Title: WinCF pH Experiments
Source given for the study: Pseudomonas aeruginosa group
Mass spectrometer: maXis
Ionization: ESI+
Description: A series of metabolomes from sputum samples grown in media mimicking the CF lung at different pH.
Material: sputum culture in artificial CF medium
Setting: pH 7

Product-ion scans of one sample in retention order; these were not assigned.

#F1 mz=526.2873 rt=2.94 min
m/z 84.0699 = 0.154, 125.0675 = 0.181, 185.1279 = 0.166, 245.1130 = 1.000, 250.7745 = 0.156, 270.1445 = 0.154, 342.1672 = 0.991, 343.1766 = 0.170, 361.1330 = 0.154, 523.2798 = 0.156.

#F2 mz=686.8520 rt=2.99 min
m/z 286.1401 = 1.000, 287.1436 = 0.208, 343.1633 = 0.184, 344.1592 = 0.253, 527.2493 = 0.182, 535.2723 = 0.175, 545.2918 = 0.208, 584.2768 = 0.201, 593.3121 = 0.318, 686.8509 = 0.288.

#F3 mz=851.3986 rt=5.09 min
m/z 119.0887 = 0.136, 309.3479 = 0.082, 313.0966 = 0.097, 415.2365 = 0.087, 435.2303 = 0.082, 437.1925 = 1.000, 438.1947 = 0.390, 440.2041 = 0.082, 488.3048 = 0.089, 622.2720 = 0.079.

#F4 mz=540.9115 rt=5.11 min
m/z 153.0005 = 0.299, 210.0695 = 0.423, 352.9465 = 1.000, 354.9456 = 0.581, 356.9414 = 0.335, 379.0342 = 0.553, 380.0429 = 0.222, 381.0312 = 0.529, 382.0336 = 0.262, 540.9163 = 0.561.

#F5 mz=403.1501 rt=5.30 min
m/z 144.0790 = 0.181, 211.1405 = 0.150, 212.0629 = 0.133, 237.1641 = 0.135, 249.9849 = 0.152, 279.0510 = 0.157, 295.1527 = 0.133, 298.2991 = 0.140, 320.7544 = 0.185, 403.1500 = 1.000.

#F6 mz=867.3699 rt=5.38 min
m/z 152.0580 = 0.171, 189.1136 = 0.164, 227.1248 = 0.169, 437.1886 = 0.399, 443.9073 = 0.182, 453.1684 = 1.000, 454.1690 = 0.581, 455.1710 = 0.297, 480.2198 = 0.156, 794.3484 = 0.212.

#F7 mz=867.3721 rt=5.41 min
m/z 119.0889 = 0.146, 145.0471 = 0.114, 418.2318 = 0.122, 453.1671 = 1.000, 453.2920 = 0.122, 454.1648 = 0.234, 455.1708 = 0.153, 488.2467 = 0.115, 615.3848 = 0.173, 807.7388 = 0.117.

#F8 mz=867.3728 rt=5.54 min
m/z 338.1067 = 0.092, 437.1893 = 0.255, 453.1643 = 1.000, 453.2278 = 0.120, 453.5198 = 0.107, 454.1688 = 0.225, 455.1701 = 0.130, 474.1663 = 0.104, 669.9974 = 0.105, 730.6998 = 0.092.

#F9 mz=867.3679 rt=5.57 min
m/z 332.9559 = 0.103, 352.1831 = 0.103, 427.3248 = 0.094, 437.1886 = 0.161, 441.0592 = 0.089, 453.1672 = 1.000, 454.1660 = 0.239, 455.1638 = 0.227, 569.1783 = 0.098, 789.8326 = 0.092.

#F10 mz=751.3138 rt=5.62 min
m/z 262.9112 = 0.098, 308.7294 = 0.104, 329.0454 = 0.101, 436.1476 = 0.104, 437.1953 = 1.000, 438.1936 = 0.399, 455.1855 = 0.157, 559.1040 = 0.113, 563.1299 = 0.110, 571.1395 = 0.092.

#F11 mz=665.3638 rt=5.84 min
m/z 199.0656 = 0.123, 242.1523 = 0.127, 249.1496 = 0.205, 249.1841 = 0.116, 279.1539 = 0.120, 303.2288 = 0.194, 437.1915 = 1.000, 438.1944 = 0.302, 447.1714 = 0.127, 453.6555 = 0.129.

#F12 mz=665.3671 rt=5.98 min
m/z 190.0990 = 0.119, 217.0213 = 0.124, 217.0828 = 0.114, 323.2228 = 0.099, 433.8756 = 0.107, 437.1947 = 1.000, 438.1951 = 0.240, 439.2062 = 0.124, 471.1632 = 0.102, 551.1235 = 0.152.

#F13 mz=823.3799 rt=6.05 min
m/z 135.0799 = 0.065, 201.0733 = 0.076, 412.2287 = 0.063, 416.2153 = 0.064, 436.1272 = 0.063, 437.1931 = 1.000, 438.1966 = 0.395, 439.2033 = 0.114, 457.1724 = 0.064, 461.0910 = 0.067.

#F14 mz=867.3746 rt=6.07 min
m/z 218.0358 = 0.046, 279.2339 = 0.055, 362.8199 = 0.046, 427.9751 = 0.046, 437.1937 = 0.242, 453.1682 = 1.000, 454.1703 = 0.397, 455.1636 = 0.148, 469.3702 = 0.050, 805.3844 = 0.049.

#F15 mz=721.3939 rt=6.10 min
m/z 147.0941 = 0.096, 157.1645 = 0.105, 205.1529 = 0.095, 324.9947 = 0.096, 338.1111 = 0.093, 436.2062 = 0.106, 437.1938 = 1.000, 438.1981 = 0.257, 453.1653 = 0.108, 577.5286 = 0.112.

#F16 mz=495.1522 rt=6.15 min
m/z 104.1048 = 0.130, 166.0601 = 0.087, 184.0720 = 0.301, 213.9806 = 0.089, 245.0874 = 0.086, 312.7029 = 0.090, 437.1898 = 0.416, 439.1248 = 0.087, 462.1797 = 0.125, 495.1527 = 1.000.

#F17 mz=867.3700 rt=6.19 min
m/z 53.0278 = 0.029, 437.1925 = 0.161, 438.1971 = 0.038, 453.1680 = 1.000, 453.2121 = 0.066, 454.1704 = 0.318, 455.1691 = 0.105, 456.1710 = 0.034, 603.5364 = 0.032, 752.8639 = 0.028.

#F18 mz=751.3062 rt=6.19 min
m/z 84.0810 = 0.058, 106.8805 = 0.063, 184.0737 = 0.139, 335.2212 = 0.053, 337.1064 = 0.064, 338.1127 = 0.060, 415.2053 = 0.061, 437.1929 = 1.000, 438.1967 = 0.442, 439.1979 = 0.083.

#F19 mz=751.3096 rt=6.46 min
m/z 138.0568 = 0.049, 184.0752 = 0.046, 223.1256 = 0.051, 337.1044 = 0.896, 337.2319 = 0.069, 338.1085 = 0.193, 339.1134 = 0.043, 437.0370 = 0.041, 437.1945 = 1.000, 438.1966 = 0.248.

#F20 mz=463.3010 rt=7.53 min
m/z 86.1071 = 0.108, 119.0757 = 0.102, 184.0712 = 0.103, 210.1190 = 0.107, 294.3142 = 0.161, 299.1578 = 0.116, 337.1581 = 0.157, 346.2547 = 0.118, 423.2747 = 0.103, 463.3015 = 1.000.

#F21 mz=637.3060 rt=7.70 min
m/z 173.1333 = 0.239, 184.0732 = 1.000, 293.2027 = 0.208, 321.2428 = 0.197, 393.0817 = 0.230, 525.1780 = 0.206, 526.1841 = 0.210, 581.2363 = 0.779, 582.2519 = 0.277, 637.3057 = 0.409.

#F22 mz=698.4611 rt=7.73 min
m/z 99.0822 = 0.107, 184.0750 = 1.000, 225.0684 = 0.108, 299.2521 = 0.153, 311.2562 = 0.107, 398.2676 = 0.105, 637.2907 = 0.132, 638.3214 = 0.116, 659.2852 = 0.226, 659.4611 = 0.110.

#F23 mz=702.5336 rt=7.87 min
m/z 133.0874 = 0.162, 184.0752 = 1.000, 247.1142 = 0.181, 286.3165 = 0.222, 297.1295 = 0.184, 350.2628 = 0.329, 403.2877 = 0.348, 659.2822 = 0.307, 660.2946 = 0.196, 661.2894 = 0.176.

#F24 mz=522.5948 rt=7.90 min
m/z 109.0990 = 0.109, 133.0884 = 0.090, 184.0710 = 0.141, 209.0946 = 0.109, 230.1393 = 0.105, 236.8458 = 0.101, 270.3163 = 0.143, 284.3354 = 0.101, 315.1470 = 0.117, 522.5983 = 1.000.

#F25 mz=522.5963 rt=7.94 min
m/z 89.0630 = 0.126, 133.0860 = 0.195, 164.9280 = 0.189, 239.1700 = 0.115, 249.1481 = 0.115, 254.0996 = 0.126, 258.2803 = 0.171, 353.2619 = 0.128, 405.2673 = 0.158, 522.5940 = 1.000.

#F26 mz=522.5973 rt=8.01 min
m/z 84.0427 = 0.088, 156.1021 = 0.099, 223.1372 = 0.087, 253.1283 = 0.085, 270.3157 = 0.128, 279.1607 = 0.090, 307.2262 = 0.096, 328.2599 = 0.093, 391.1435 = 0.087, 522.5966 = 1.000.

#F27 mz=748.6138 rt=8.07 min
m/z 126.0555 = 0.081, 168.0634 = 0.076, 184.0737 = 1.000, 185.0762 = 0.091, 204.0855 = 0.077, 391.3316 = 0.075, 577.5102 = 0.079, 605.5616 = 0.152, 606.5579 = 0.175, 630.6150 = 0.091.

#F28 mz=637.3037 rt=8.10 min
m/z 335.2534 = 0.338, 337.0253 = 0.223, 364.2610 = 0.147, 393.0891 = 0.360, 394.1012 = 0.203, 469.1230 = 0.153, 525.1833 = 0.459, 581.2444 = 1.000, 582.2416 = 0.309, 637.2975 = 0.342.

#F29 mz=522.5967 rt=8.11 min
m/z 83.0850 = 0.101, 104.1080 = 0.088, 133.0846 = 0.182, 141.0694 = 0.089, 216.0825 = 0.093, 270.3109 = 0.141, 348.1884 = 0.092, 407.2712 = 0.088, 506.3265 = 0.087, 522.5962 = 1.000.

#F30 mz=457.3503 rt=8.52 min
m/z 100.0892 = 0.077, 113.0713 = 0.076, 146.1000 = 0.069, 156.1431 = 0.119, 174.1487 = 0.137, 184.0727 = 0.109, 214.0040 = 0.073, 325.3129 = 0.092, 455.4972 = 0.075, 457.3499 = 1.000.

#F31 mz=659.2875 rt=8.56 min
m/z 264.2710 = 0.192, 265.2516 = 0.130, 280.2568 = 0.262, 287.3203 = 0.144, 301.1457 = 0.141, 394.0856 = 0.132, 502.5016 = 0.266, 520.5118 = 0.253, 639.3338 = 0.157, 659.2866 = 1.000.

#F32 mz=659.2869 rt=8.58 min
m/z 264.2703 = 0.171, 283.2675 = 0.075, 295.1287 = 0.078, 502.4994 = 0.140, 520.5159 = 0.142, 521.5096 = 0.174, 526.1760 = 0.078, 527.2891 = 0.077, 600.4805 = 0.090, 659.2886 = 1.000.

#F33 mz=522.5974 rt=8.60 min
m/z 97.1029 = 0.039, 105.0689 = 0.031, 107.0493 = 0.036, 109.1117 = 0.031, 140.0727 = 0.032, 160.0861 = 0.036, 270.3087 = 0.063, 316.0410 = 0.041, 383.3544 = 0.036, 522.5963 = 1.000.

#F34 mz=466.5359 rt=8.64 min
m/z 77.0389 = 0.141, 156.0726 = 0.144, 191.1423 = 0.139, 233.1563 = 0.134, 245.1192 = 0.169, 327.3105 = 0.149, 363.2805 = 0.136, 385.3554 = 0.139, 418.3341 = 0.136, 466.5368 = 1.000.

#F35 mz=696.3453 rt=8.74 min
m/z 184.0728 = 0.062, 357.2790 = 0.061, 389.3001 = 0.055, 393.0819 = 0.075, 525.1725 = 0.077, 581.2425 = 0.318, 582.2432 = 0.230, 637.3045 = 0.413, 638.3027 = 0.096, 659.2854 = 1.000.

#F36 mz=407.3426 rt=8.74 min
m/z 159.1240 = 0.147, 174.1309 = 0.138, 184.0744 = 0.701, 221.1875 = 0.132, 264.2694 = 0.379, 265.2678 = 0.266, 335.1453 = 0.140, 349.1152 = 0.142, 405.2943 = 0.626, 407.3438 = 1.000.

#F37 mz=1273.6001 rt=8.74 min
m/z 176.0880 = 0.048, 471.3915 = 0.046, 581.2411 = 0.135, 634.1779 = 0.047, 637.3058 = 1.000, 637.4626 = 0.109, 638.3081 = 0.547, 639.3051 = 0.130, 659.2823 = 0.055, 772.3669 = 0.048.

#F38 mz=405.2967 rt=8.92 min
m/z 118.0886 = 0.489, 120.0807 = 1.000, 124.9992 = 0.533, 131.0848 = 0.481, 133.1008 = 0.563, 238.1111 = 0.459, 255.2832 = 0.459, 264.2720 = 0.578, 316.2772 = 0.541, 402.3933 = 0.467.

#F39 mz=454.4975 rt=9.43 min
m/z 133.0691 = 0.196, 161.1310 = 0.200, 203.8733 = 0.151, 226.2562 = 0.325, 230.2455 = 0.312, 247.1767 = 0.169, 258.2827 = 0.227, 309.1486 = 0.149, 436.5114 = 0.194, 454.4953 = 1.000.

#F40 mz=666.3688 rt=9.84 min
m/z 223.0529 = 0.117, 264.2691 = 0.155, 279.1137 = 0.217, 335.1750 = 0.187, 509.1846 = 0.389, 510.1892 = 0.176, 565.2474 = 0.202, 621.3126 = 1.000, 622.3116 = 0.363, 623.3123 = 0.126.

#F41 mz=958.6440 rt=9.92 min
m/z 335.1697 = 0.108, 335.2203 = 0.088, 342.2610 = 0.082, 482.5312 = 0.192, 483.5356 = 0.110, 509.1877 = 0.131, 565.2485 = 0.132, 566.2502 = 0.110, 621.3115 = 1.000, 622.3168 = 0.265.

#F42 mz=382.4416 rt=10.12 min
m/z 83.0870 = 0.152, 109.0660 = 0.167, 141.1334 = 0.123, 155.0930 = 0.132, 184.0738 = 0.196, 187.1481 = 0.127, 214.1700 = 0.118, 264.2681 = 0.118, 341.3626 = 0.187, 382.4399 = 1.000.

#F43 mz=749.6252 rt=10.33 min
m/z 124.9987 = 0.059, 184.0740 = 1.000, 185.0758 = 0.127, 267.2700 = 0.054, 341.3106 = 0.064, 603.5389 = 0.060, 605.5507 = 0.308, 606.5556 = 0.185, 607.5538 = 0.088, 746.8423 = 0.082.

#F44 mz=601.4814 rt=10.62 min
m/z 99.0773 = 0.155, 124.0838 = 0.191, 125.0800 = 0.164, 203.1445 = 0.159, 261.1573 = 0.172, 553.4167 = 0.159, 599.4401 = 0.220, 599.5287 = 0.157, 599.6354 = 0.162, 601.4808 = 1.000.

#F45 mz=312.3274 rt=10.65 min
m/z 128.1020 = 0.117, 131.1254 = 0.121, 134.1035 = 0.143, 155.0661 = 0.121, 157.0851 = 0.113, 160.0714 = 0.111, 174.1054 = 0.126, 175.0644 = 0.139, 231.1243 = 0.111, 312.3265 = 1.000.

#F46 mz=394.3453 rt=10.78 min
m/z 95.0820 = 0.105, 109.1052 = 0.105, 123.0827 = 0.096, 131.0725 = 0.103, 134.0989 = 0.441, 135.0944 = 0.102, 184.0739 = 0.226, 185.0732 = 0.100, 302.3086 = 0.112, 394.3460 = 1.000.

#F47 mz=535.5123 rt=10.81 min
m/z 217.2240 = 0.423, 264.3055 = 1.000, 282.3198 = 0.701, 284.3380 = 0.778, 473.4303 = 0.359, 473.4761 = 0.346, 494.6017 = 0.350, 533.4882 = 0.663, 533.6203 = 0.389, 535.5095 = 0.722.

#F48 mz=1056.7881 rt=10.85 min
m/z 184.0728 = 0.082, 237.1823 = 0.073, 391.2523 = 0.166, 394.3462 = 1.000, 395.1476 = 0.127, 395.3498 = 0.218, 396.3625 = 0.083, 399.2164 = 0.113, 522.6006 = 0.083, 663.4462 = 0.131.

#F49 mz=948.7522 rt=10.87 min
m/z 286.1766 = 0.482, 288.1902 = 0.480, 482.5376 = 0.267, 551.3206 = 0.215, 607.3914 = 0.326, 608.3950 = 0.404, 663.4509 = 0.865, 664.4607 = 1.000, 665.4582 = 0.215, 780.5536 = 0.270.

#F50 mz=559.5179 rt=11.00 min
m/z 112.0906 = 0.167, 123.1177 = 0.237, 154.0058 = 0.179, 282.2763 = 0.393, 308.2920 = 0.233, 501.3873 = 0.188, 501.4255 = 0.158, 557.5068 = 0.200, 557.5657 = 0.184, 559.5165 = 1.000.

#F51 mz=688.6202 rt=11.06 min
m/z 123.0849 = 0.125, 133.0851 = 0.134, 293.1714 = 0.120, 360.2379 = 0.118, 591.5469 = 0.118, 685.4396 = 0.215, 686.2997 = 0.115, 686.4321 = 0.155, 686.5422 = 0.162, 688.6147 = 1.000.

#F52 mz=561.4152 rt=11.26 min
m/z 125.0936 = 0.227, 282.2798 = 1.000, 299.3077 = 0.206, 308.2982 = 0.544, 310.3132 = 0.294, 325.3213 = 0.255, 501.4273 = 0.354, 503.4406 = 0.229, 559.3910 = 0.257, 561.4182 = 0.331.

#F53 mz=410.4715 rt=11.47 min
m/z 95.0878 = 0.079, 168.0520 = 0.065, 173.0936 = 0.066, 178.1725 = 0.066, 182.0620 = 0.065, 227.1274 = 0.064, 349.2385 = 0.065, 350.2502 = 0.087, 408.3224 = 0.100, 410.4707 = 1.000.

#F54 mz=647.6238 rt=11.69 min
m/z 252.2681 = 0.155, 253.2732 = 0.094, 264.2699 = 1.000, 265.2763 = 0.166, 282.2825 = 0.111, 283.2820 = 0.081, 585.4886 = 0.097, 602.6199 = 0.092, 632.6310 = 0.084, 645.5988 = 0.085.

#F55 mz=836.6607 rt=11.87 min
m/z 184.0735 = 0.932, 312.1979 = 0.148, 483.5314 = 0.239, 575.5103 = 0.177, 627.7008 = 0.157, 653.5905 = 0.182, 778.5836 = 0.216, 832.6932 = 0.177, 834.6760 = 0.168, 836.6599 = 1.000.

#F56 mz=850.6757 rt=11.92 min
m/z 96.1142 = 0.164, 184.0725 = 0.290, 396.4145 = 0.210, 452.4773 = 0.160, 482.5333 = 0.164, 551.5032 = 0.245, 591.4933 = 0.187, 662.6199 = 0.151, 794.5908 = 0.253, 850.6745 = 1.000.

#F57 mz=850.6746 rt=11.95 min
m/z 146.9809 = 0.212, 184.0738 = 0.663, 263.2413 = 0.143, 270.2594 = 0.155, 397.4257 = 0.173, 440.3179 = 0.155, 551.5005 = 0.218, 596.4698 = 0.163, 781.5571 = 0.163, 850.6788 = 1.000.

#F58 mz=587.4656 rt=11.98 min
m/z 109.0970 = 0.180, 307.3202 = 0.218, 308.2927 = 0.986, 309.3237 = 0.220, 310.3059 = 0.272, 313.2681 = 0.192, 325.3210 = 0.519, 326.3192 = 0.242, 584.6107 = 0.246, 587.4645 = 1.000.

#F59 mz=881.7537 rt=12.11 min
m/z 184.0734 = 0.333, 305.9892 = 0.240, 339.2931 = 0.300, 578.5207 = 0.542, 589.5197 = 0.259, 599.4944 = 0.379, 603.5309 = 0.229, 604.5332 = 0.275, 879.7274 = 0.747, 881.7527 = 1.000.

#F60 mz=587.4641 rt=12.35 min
m/z 83.0595 = 0.161, 308.2946 = 0.229, 529.4240 = 0.308, 529.4611 = 0.212, 529.4991 = 0.178, 531.4742 = 0.169, 543.4664 = 0.231, 585.4471 = 0.241, 585.5191 = 0.181, 587.4607 = 1.000.

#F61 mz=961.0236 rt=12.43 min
m/z 282.2746 = 0.033, 454.5073 = 0.060, 466.5360 = 0.034, 480.5149 = 1.000, 481.5186 = 0.406, 482.5261 = 0.206, 483.5358 = 0.059, 511.5600 = 0.033, 897.7326 = 0.037, 958.7943 = 0.033.

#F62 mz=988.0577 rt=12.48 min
m/z 132.1053 = 0.089, 173.1342 = 0.083, 255.2080 = 0.124, 454.5009 = 0.073, 480.5150 = 1.000, 481.5159 = 0.433, 494.5263 = 0.075, 508.5479 = 0.840, 509.5514 = 0.368, 510.5623 = 0.151.

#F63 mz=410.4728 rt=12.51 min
m/z 85.0981 = 0.141, 94.0673 = 0.149, 109.1047 = 0.159, 132.0782 = 0.130, 132.1011 = 0.132, 146.0999 = 0.143, 198.0742 = 0.151, 214.2513 = 0.145, 237.2194 = 0.135, 410.4731 = 1.000.

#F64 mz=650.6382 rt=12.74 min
m/z 252.2682 = 0.229, 264.2683 = 1.000, 265.2707 = 0.375, 266.2755 = 0.062, 282.2779 = 0.178, 283.2779 = 0.065, 536.5736 = 0.068, 630.6238 = 0.059, 632.6340 = 0.067, 648.7257 = 0.072.

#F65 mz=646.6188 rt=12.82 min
m/z 124.0892 = 0.079, 138.0873 = 0.065, 252.2717 = 0.179, 264.2691 = 1.000, 265.2704 = 0.117, 282.2809 = 0.308, 524.6781 = 0.073, 632.6290 = 0.069, 644.6002 = 0.120, 646.6282 = 0.129.

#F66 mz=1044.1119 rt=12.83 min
m/z 154.0922 = 0.139, 508.5455 = 1.000, 509.5511 = 0.342, 510.5573 = 0.347, 511.5745 = 0.133, 536.5804 = 0.988, 536.6673 = 0.176, 537.5793 = 0.563, 538.5814 = 0.178, 1041.6974 = 0.137.

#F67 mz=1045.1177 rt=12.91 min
m/z 264.2690 = 0.128, 502.4932 = 0.135, 508.5463 = 0.842, 508.6044 = 0.117, 509.5491 = 0.325, 510.5560 = 0.236, 520.5114 = 0.428, 521.5161 = 0.140, 536.5784 = 1.000, 537.5812 = 0.245.

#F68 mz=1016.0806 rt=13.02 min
m/z 130.1046 = 0.022, 255.2223 = 0.029, 482.5300 = 0.058, 508.5444 = 1.000, 509.5476 = 0.526, 510.3365 = 0.025, 510.5543 = 0.164, 511.5606 = 0.033, 867.7222 = 0.022, 954.7091 = 0.024.

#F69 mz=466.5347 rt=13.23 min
m/z 141.1521 = 0.091, 181.0499 = 0.086, 184.0772 = 0.087, 219.0907 = 0.079, 242.2811 = 0.101, 261.1350 = 0.084, 265.8913 = 0.089, 348.3036 = 0.090, 365.1597 = 0.091, 466.5343 = 1.000.
